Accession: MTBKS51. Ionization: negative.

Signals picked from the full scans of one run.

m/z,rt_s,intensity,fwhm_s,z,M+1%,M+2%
172.830,500,5.1e0,5,-,-,-
137.006,501,3.2e1,13,-,-,-
101.943,501,9.5e0,4,-,-,-
153.865,501,5.1e0,4,-,-,-
127.868,502,1.5e1,3,-,-,-
160.845,502,1.2e1,4,-,-,-
307.852,502,4.1e0,5,-,-,-
129.866,503,5.1e0,3,-,-,-
217.855,503,7.1e0,11,-,-,-
125.873,504,3.1e1,6,-,-,-
127.871,505,2.2e1,8,-,-,-
160.843,505,2.0e1,8,-,-,-
125.930,505,9.7e0,4,-,-,-
162.929,505,4.1e0,10,-,-,-
145.931,505,1.8e1,5,-,-,-
162.986,505,1.4e1,4,-,-,-
174.879,506,1.2e1,6,-,-,-
170.833,506,9.1e0,7,-,-,-
215.873,506,8.1e0,4,-,-,-
190.875,506,5.1e0,4,-,-,-
136.896,507,7.1e0,3,-,-,-
141.868,507,5.1e0,4,-,-,-
117.927,508,2.9e1,14,-,-,-
162.842,508,1.4e1,5,-,-,-
576.102,508,5.1e0,4,-,-,-
118.993,508,5.1e0,5,-,-,-
155.865,508,5.8e0,4,-,-,-
186.886,508,5.1e0,5,-,-,-
173.871,509,1.4e1,4,-,-,-
262.850,509,7.1e0,4,-,-,-
552.231,509,1.5e1,5,-,-,-
306.076,509,8.1e0,3,-,-,-
569.323,510,1.7e1,3,-,-,-
118.930,510,1.2e1,7,-,-,-
183.009,510,7.1e0,4,-,-,-
125.928,511,1.5e1,11,-,-,-
100.934,511,2.3e1,9,-,-,-
123.897,511,6.1e0,4,-,-,-
378.762,511,5.1e0,5,-,-,-
177.843,512,4.1e0,4,-,-,-
162.981,512,1.5e1,6,-,-,-
103.922,513,1.6e1,12,-,-,-
144.923,513,1.4e1,6,-,-,-
197.815,513,9.5e0,5,-,-,-
135.899,513,9.1e0,7,-,-,-
125.872,514,2.4e1,4,-,-,-
117.931,515,1.7e1,3,-,-,-
134.986,515,1.1e1,7,-,-,-
127.870,515,2.1e1,10,-,-,-
112.980,515,5.7e0,4,-,-,-
146.937,516,1.6e1,16,-,-,-
197.807,516,1.0e1,5,-,-,-
183.013,517,1.1e1,3,-,-,-
122.896,517,7.1e0,6,-,-,-
179.850,517,3.6e0,4,-,-,-
178.978,518,1.2e1,5,-,-,-
162.983,518,1.2e1,7,-,-,-
115.918,519,3.1e1,6,-,-,-
173.872,519,1.3e1,7,-,-,-
145.932,519,1.2e1,5,-,-,-
218.866,519,9.1e0,5,-,-,-
163.858,519,9.1e0,6,-,-,-
135.895,519,7.1e0,4,-,-,-
114.934,520,1.3e1,7,-,-,-
170.835,520,9.1e0,3,-,-,-
134.896,520,1.7e1,10,-,-,-
128.867,520,3.0e0,4,-,-,-
117.926,521,2.0e1,7,-,-,-
118.932,521,1.0e1,4,-,-,-
127.927,522,3.2e0,4,-,-,-
103.917,524,9.1e0,3,-,-,-
129.870,524,5.1e0,4,-,-,-
125.873,524,2.9e1,8,-,-,-
136.893,524,1.1e1,5,-,-,-
172.830,524,6.1e0,10,-,-,-
115.920,525,4.2e1,75,-,-,-
127.873,525,2.3e1,11,-,-,-
146.934,526,2.0e1,10,-,-,-
129.932,526,3.0e0,2,-,-,-
368.989,526,3.0e0,4,-,-,-
102.949,526,2.6e1,17,-,-,-
145.927,527,1.2e1,6,-,-,-
165.850,527,4.7e0,4,-,-,-
162.839,527,2.2e1,8,-,-,-
146.939,527,1.6e1,4,-,-,-
112.985,527,7.1e0,6,-,-,-
135.896,527,6.1e0,4,-,-,-
378.780,527,5.1e0,5,-,-,-
118.927,528,1.0e1,7,-,-,-
272.783,528,5.1e0,3,-,-,-
143.869,528,5.1e0,5,-,-,-
197.858,529,6.9e0,5,-,-,-
170.840,529,7.1e0,4,-,-,-
126.936,529,3.0e0,4,-,-,-
206.966,530,1.6e1,4,-,-,-
125.928,530,1.3e1,11,-,-,-
103.922,530,1.1e1,4,-,-,-
114.938,530,1.0e1,5,-,-,-
182.893,530,3.0e0,5,-,-,-
137.009,531,3.9e1,29,-,-,-
125.876,531,3.3e1,9,-,-,-
130.888,531,6.1e0,5,-,-,-
125.874,531,2.6e1,18,-,-,-
117.930,531,2.2e1,5,-,-,-
170.834,531,6.1e0,5,-,-,-
161.859,533,7.5e0,4,-,-,-
127.869,533,1.9e1,6,-,-,-
101.935,534,9.1e0,4,-,-,-
135.905,534,1.1e1,2,-,-,-
134.895,535,2.1e1,5,-,-,-
103.921,535,1.6e1,6,-,-,-
173.867,535,1.6e1,4,-,-,-
117.929,536,2.2e1,6,-,-,-
114.933,536,1.6e1,3,-,-,-
187.980,536,5.1e0,6,-,-,-
122.894,536,5.0e0,4,-,-,-
100.932,537,2.4e1,10,-,-,-
510.038,537,2.9e1,3,-,-,-
618.063,537,7.6e0,4,-,-,-
229.025,537,5.1e0,5,-,-,-
512.033,538,2.7e1,4,-,-,-
520.055,538,2.6e1,7,-,-,-
676.019,538,1.7e1,5,-,-,-
522.054,538,1.0e1,3,-,-,-
162.842,538,6.1e0,3,-,-,-
647.341,539,2.1e1,5,-,-,-
502.096,539,1.4e1,6,-,-,-
678.018,540,1.2e1,5,-,-,-
677.016,540,1.0e1,4,-,-,-
633.018,540,4.4e0,5,-,-,-
556.010,540,1.5e1,5,-,-,-
162.981,540,1.2e1,6,-,-,-
170.837,541,1.1e1,5,-,-,-
134.899,541,1.9e1,7,-,-,-
145.931,541,1.5e1,9,-,-,-
199.859,541,6.7e0,4,-,-,-
180.859,541,6.1e0,11,-,-,-
528.097,542,2.0e1,7,-,-,-
127.869,542,1.6e1,5,-,-,-
557.015,542,7.1e0,6,-,-,-
123.901,542,6.2e0,3,-,-,-
136.892,542,1.2e1,11,-,-,-
178.973,542,9.1e0,5,-,-,-
141.871,542,8.1e0,4,-,-,-
129.931,542,3.0e0,6,-,-,-
114.940,543,1.1e1,6,-,-,-
218.863,543,1.1e1,4,-,-,-
100.930,544,2.3e1,5,-,-,-
159.877,544,6.1e0,3,-,-,-
118.993,544,5.2e0,4,-,-,-
117.927,544,1.8e1,7,-,-,-
102.950,545,2.8e1,10,-,-,-
197.808,545,1.5e1,4,-,-,-
118.930,545,1.0e1,6,-,-,-
144.922,545,1.0e1,4,-,-,-
163.866,545,1.0e1,9,-,-,-
229.013,545,5.1e0,5,-,-,-
160.839,546,1.1e1,4,-,-,-
173.866,546,9.1e0,9,-,-,-
172.828,546,1.0e1,4,-,-,-
122.899,546,5.1e0,9,-,-,-
115.919,547,3.9e1,14,-,-,-
134.893,547,2.1e1,4,-,-,-
112.987,547,8.1e0,6,-,-,-
129.872,547,5.1e0,3,-,-,-
125.930,549,1.8e1,6,-,-,-
648.013,549,6.1e0,6,-,-,-
137.007,549,4.4e1,13,-,-,-
162.844,550,1.3e1,5,-,-,-
178.983,550,9.7e0,4,-,-,-
556.008,550,7.1e0,5,-,-,-
636.977,550,5.1e0,6,-,-,-
511.099,552,1.5e1,3,-,-,-
134.990,552,9.3e0,3,-,-,-
146.940,552,1.7e1,5,-,-,-
174.871,552,8.5e0,3,-,-,-
100.933,553,2.7e1,20,-,-,-
117.926,553,2.5e1,5,-,-,-
221.148,553,1.2e1,5,-,-,-
135.903,553,8.1e0,3,-,-,-
160.844,553,1.4e1,6,-,-,-
127.870,554,2.2e1,7,-,-,-
197.806,554,1.4e1,4,-,-,-
236.101,554,1.0e1,3,-,-,-
693.312,555,6.1e0,4,-,-,-
162.901,555,4.1e0,4,-,-,-
134.892,555,1.7e1,3,-,-,-
144.920,555,1.7e1,3,-,-,-
180.867,555,8.2e0,7,-,-,-
145.926,556,9.1e0,2,-,-,-
170.829,556,9.1e0,5,-,-,-
125.876,556,3.0e1,4,-,-,-
169.896,556,9.7e0,3,-,-,-
125.873,557,2.8e1,9,-,-,-
146.935,557,1.8e1,5,-,-,-
134.987,557,1.3e1,4,-,-,-
647.000,557,1.3e1,3,-,-,-
162.979,557,8.1e0,6,-,-,-
215.866,557,6.1e0,9,-,-,-
114.937,558,1.1e1,4,-,-,-
171.891,558,8.4e0,5,-,-,-
186.880,558,4.1e0,3,-,-,-
175.869,559,3.0e0,4,-,-,-
103.923,559,1.4e1,6,-,-,-
195.817,560,9.1e0,4,-,-,-
206.972,560,2.0e1,10,-,-,-
144.920,560,1.6e1,4,-,-,-
225.894,560,8.1e0,4,-,-,-
117.930,561,2.2e1,15,-,-,-
911.340,561,1.0e1,4,-,-,-
236.108,561,1.8e1,4,-,-,-
125.925,561,1.7e1,12,-,-,-
160.842,561,1.4e1,10,-,-,-
112.985,561,9.1e0,9,-,-,-
170.835,562,1.1e1,4,-,-,-
197.810,562,1.2e1,5,-,-,-
162.986,562,1.1e1,4,-,-,-
159.870,562,1.0e1,11,-,-,-
221.146,562,8.1e0,4,-,-,-
143.987,563,3.0e0,4,-,-,-
173.869,563,1.1e1,6,-,-,-
183.013,563,9.1e0,4,-,-,-
522.062,563,4.1e0,3,-,-,-
206.976,564,1.1e1,4,-,-,-
262.856,564,9.1e0,7,-,-,-
118.994,564,7.0e0,6,-,-,-
127.869,565,1.8e1,10,-,-,-
174.868,565,1.4e1,2,-,-,-
103.918,565,1.6e1,15,-,-,-
162.938,565,4.1e0,5,-,-,-
183.017,566,1.3e1,5,-,-,-
293.172,566,8.1e0,5,-,-,-
186.845,566,3.0e0,3,-,-,-
405.270,566,1.4e1,6,-,-,-
195.803,566,8.6e0,4,-,-,-
170.838,567,1.5e1,3,-,-,-
218.865,567,1.2e1,6,-,-,-
368.975,567,3.4e1,13,-,-,-
114.934,567,1.2e1,8,-,-,-
157.865,567,6.8e0,4,-,-,-
117.927,568,2.5e1,5,-,-,-
206.970,568,1.6e1,4,-,-,-
162.985,568,1.4e1,3,-,-,-
236.107,568,1.3e1,4,-,-,-
168.843,568,6.6e0,3,-,-,-
118.929,568,1.1e1,3,-,-,-
163.851,568,7.1e0,4,-,-,-
170.874,568,5.1e0,6,-,-,-
159.866,569,8.1e0,4,-,-,-
122.897,569,6.7e0,4,-,-,-
236.103,571,1.4e1,2,-,-,-
114.931,571,1.0e1,4,-,-,-
174.873,571,1.0e1,5,-,-,-
199.846,571,9.1e0,4,-,-,-
177.849,571,6.1e0,8,-,-,-
162.842,571,1.5e1,7,-,-,-
144.925,571,1.2e1,8,-,-,-
118.990,571,7.1e0,4,-,-,-
187.978,571,6.1e0,4,-,-,-
188.852,571,5.9e0,5,-,-,-
125.923,572,1.3e1,4,-,-,-
118.926,572,1.1e1,4,-,-,-
143.870,572,7.1e0,5,-,-,-
197.812,572,1.9e1,2,-,-,-
146.939,572,1.5e1,7,-,-,-
125.874,573,3.1e1,10,-,-,-
114.938,573,1.6e1,4,-,-,-
165.856,573,4.1e0,6,-,-,-
145.932,574,1.5e1,5,-,-,-
123.899,575,7.2e0,6,-,-,-
129.877,575,5.1e0,2,-,-,-
195.812,575,1.6e1,5,-,-,-
168.833,575,8.1e0,7,-,-,-
171.932,576,4.1e0,5,-,-,-
100.930,576,2.7e1,17,-,-,-
125.927,576,1.4e1,4,-,-,-
200.849,577,5.1e0,3,-,-,-
352.853,577,4.1e0,3,-,-,-
136.885,577,1.5e1,5,-,-,-
134.992,577,7.1e0,4,-,-,-
117.930,578,2.2e1,4,-,-,-
172.830,578,1.2e1,4,-,-,-
187.976,578,7.1e0,3,-,-,-
199.846,579,1.3e1,6,-,-,-
112.987,579,7.7e0,7,-,-,-
926.347,579,5.1e0,2,-,-,-
175.875,579,3.0e0,5,-,-,-
134.986,580,6.1e0,8,-,-,-
127.873,580,2.5e1,11,-,-,-
145.930,580,1.5e1,6,-,-,-
144.921,580,1.4e1,6,-,-,-
118.931,581,1.2e1,5,-,-,-
153.873,581,9.1e0,5,-,-,-
129.867,581,5.1e0,5,-,-,-
197.814,581,1.8e1,10,-,-,-
160.842,581,1.8e1,3,-,-,-
159.858,581,5.1e0,4,-,-,-
378.772,581,4.1e0,4,-,-,-
174.828,582,5.1e0,5,-,-,-
113.924,582,6.1e0,3,-,-,-
137.008,583,3.2e1,11,-,-,-
195.820,583,1.3e1,3,-,-,-
262.859,583,1.3e1,4,-,-,-
199.860,583,1.1e1,5,-,-,-
172.866,583,6.1e0,5,-,-,-
150.915,583,4.5e0,6,-,-,-
174.874,584,1.5e1,5,-,-,-
135.899,584,6.1e0,3,-,-,-
168.995,584,8.1e0,2,-,-,-
170.827,585,9.1e0,3,-,-,-
184.868,585,5.4e0,3,-,-,-
117.927,585,2.5e1,14,-,-,-
219.843,585,4.1e0,4,-,-,-
172.827,586,1.1e1,10,-,-,-
125.874,587,3.9e1,25,-,-,-
134.896,587,1.9e1,11,-,-,-
163.862,587,1.0e1,4,-,-,-
155.867,587,4.1e0,8,-,-,-
368.971,588,2.6e1,5,-,-,-
195.808,588,1.4e1,7,-,-,-
144.917,588,1.1e1,5,-,-,-
102.950,589,2.5e1,19,-,-,-
114.938,589,1.5e1,12,-,-,-
178.876,589,4.1e0,4,-,-,-
485.276,589,4.2e1,19,-,-,-
173.876,589,1.3e1,6,-,-,-
103.922,590,1.5e1,7,-,-,-
174.889,590,6.1e0,6,-,-,-
145.932,590,1.4e1,5,-,-,-
136.886,590,8.1e0,5,-,-,-
160.847,591,2.2e1,5,-,-,-
206.973,591,2.2e1,4,-,-,-
101.935,591,1.1e1,4,-,-,-
168.992,591,5.1e0,4,-,-,-
114.933,591,1.2e1,3,-,-,-
162.837,592,1.6e1,8,-,-,-
134.988,592,1.3e1,8,-,-,-
197.809,593,2.0e1,5,-,-,-
405.264,593,1.5e1,10,-,-,-
103.918,593,1.5e1,4,-,-,-
161.869,593,1.0e1,4,-,-,-
352.840,593,5.1e0,6,-,-,-
164.840,594,1.2e1,3,-,-,-
141.870,594,9.1e0,5,-,-,-
100.931,594,2.4e1,15,-,-,-
174.884,594,1.1e1,4,-,-,-
137.010,595,4.1e1,16,-,-,-
118.992,595,7.1e0,3,-,-,-
459.221,596,1.0e1,5,-,-,-
200.853,596,6.1e0,3,-,-,-
170.834,596,1.7e1,6,-,-,-
101.939,596,1.0e1,3,-,-,-
118.990,596,7.1e0,4,-,-,-
103.922,597,1.5e1,4,-,-,-
144.911,597,6.3e0,5,-,-,-
199.803,597,6.1e0,5,-,-,-
160.842,598,2.2e1,5,-,-,-
339.203,598,1.2e1,6,-,-,-
172.828,598,8.1e0,4,-,-,-
134.990,598,8.1e0,6,-,-,-
125.923,598,1.3e1,5,-,-,-
207.836,598,1.2e1,4,-,-,-
124.893,599,5.1e0,4,-,-,-
102.947,599,2.5e1,12,-,-,-
134.896,600,2.4e1,4,-,-,-
173.871,600,1.1e1,6,-,-,-
136.887,600,1.5e1,6,-,-,-
208.822,600,8.1e0,4,-,-,-
117.929,601,3.1e1,10,-,-,-
117.925,601,2.5e1,5,-,-,-
911.333,601,5.1e0,6,-,-,-
135.895,602,8.1e0,5,-,-,-
143.985,602,5.1e0,5,-,-,-
174.879,602,9.1e0,8,-,-,-
169.884,602,6.1e0,4,-,-,-
175.871,602,4.1e0,7,-,-,-
127.871,603,2.5e1,39,-,-,-
146.939,603,1.5e1,7,-,-,-
163.868,603,7.1e0,4,-,-,-
112.978,604,6.1e0,3,-,-,-
721.361,604,3.4e1,12,-,-,-
122.896,604,8.1e0,4,-,-,-
143.863,604,7.1e0,4,-,-,-
262.859,604,7.1e0,9,-,-,-
103.919,605,1.4e1,7,-,-,-
112.984,605,7.1e0,8,-,-,-
151.918,605,4.1e0,5,-,-,-
137.008,605,3.8e1,13,-,-,-
405.271,605,1.7e1,4,-,-,-
178.980,605,1.1e1,10,-,-,-
152.899,605,5.1e0,4,-,-,-
774.271,606,8.1e0,6,-,-,-
676.357,606,2.3e1,4,-,-,-
172.830,606,1.3e1,5,-,-,-
103.924,606,1.2e1,4,-,-,-
183.012,606,9.1e0,4,-,-,-
621.275,607,8.1e0,4,-,-,-
118.926,607,9.1e0,8,-,-,-
134.984,607,7.6e0,5,-,-,-
170.833,608,1.2e1,5,-,-,-
